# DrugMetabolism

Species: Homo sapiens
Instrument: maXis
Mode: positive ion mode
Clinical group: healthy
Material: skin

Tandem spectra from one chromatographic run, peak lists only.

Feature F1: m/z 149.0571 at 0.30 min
84.040 11
88.033 4
102.051 16
104.007 3
105.029 12
110.004 3
130.048 14
131.099 5
137.027 6
149.057 100

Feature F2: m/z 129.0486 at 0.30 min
84.038 11
85.043 4
100.071 4
111.964 4
112.083 48
113.086 8
121.031 8
125.001 5
129.050 100

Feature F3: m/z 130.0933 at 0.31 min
78.062 2
84.041 10
84.078 10
85.023 2
97.988 3
102.054 2
112.084 50
126.023 2
130.094 100

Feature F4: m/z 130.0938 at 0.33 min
84.040 76
85.025 6
85.043 2
86.098 4
100.023 3
102.053 2
112.082 64
113.011 3
113.086 3
130.093 100

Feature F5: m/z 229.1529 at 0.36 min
101.051 7
115.037 6
130.049 12
138.986 6
149.052 10
160.988 7
170.082 7
176.984 7
213.047 6
229.155 100

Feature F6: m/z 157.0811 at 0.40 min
96.038 5
102.054 6
114.970 8
129.014 10
130.986 7
133.011 8
138.994 7
145.028 6
146.019 7
157.081 100

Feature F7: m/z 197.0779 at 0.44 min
112.033 72
126.049 94
128.092 61
131.952 47
137.058 100
151.040 80
166.081 47
178.047 81
178.084 55
197.077 95

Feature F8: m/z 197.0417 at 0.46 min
87.037 22
92.052 24
113.032 22
119.049 27
126.051 35
137.057 100
151.043 39
154.939 22
167.038 25
197.041 36

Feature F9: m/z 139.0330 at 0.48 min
91.088 8
109.062 6
122.019 7
137.010 7
139.033 100

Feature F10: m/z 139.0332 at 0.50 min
93.070 7
95.042 6
97.060 10
113.035 5
113.958 5
122.058 5
139.035 100

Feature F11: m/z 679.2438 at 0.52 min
118.971 8
269.059 8
292.994 8
337.107 27
338.108 10
365.133 100
366.143 43
459.077 8
561.116 9
635.146 8

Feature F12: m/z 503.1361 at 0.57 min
163.057 8
233.041 7
296.102 7
318.061 8
341.087 17
342.085 6
386.084 7
399.125 8
408.093 7
503.138 100
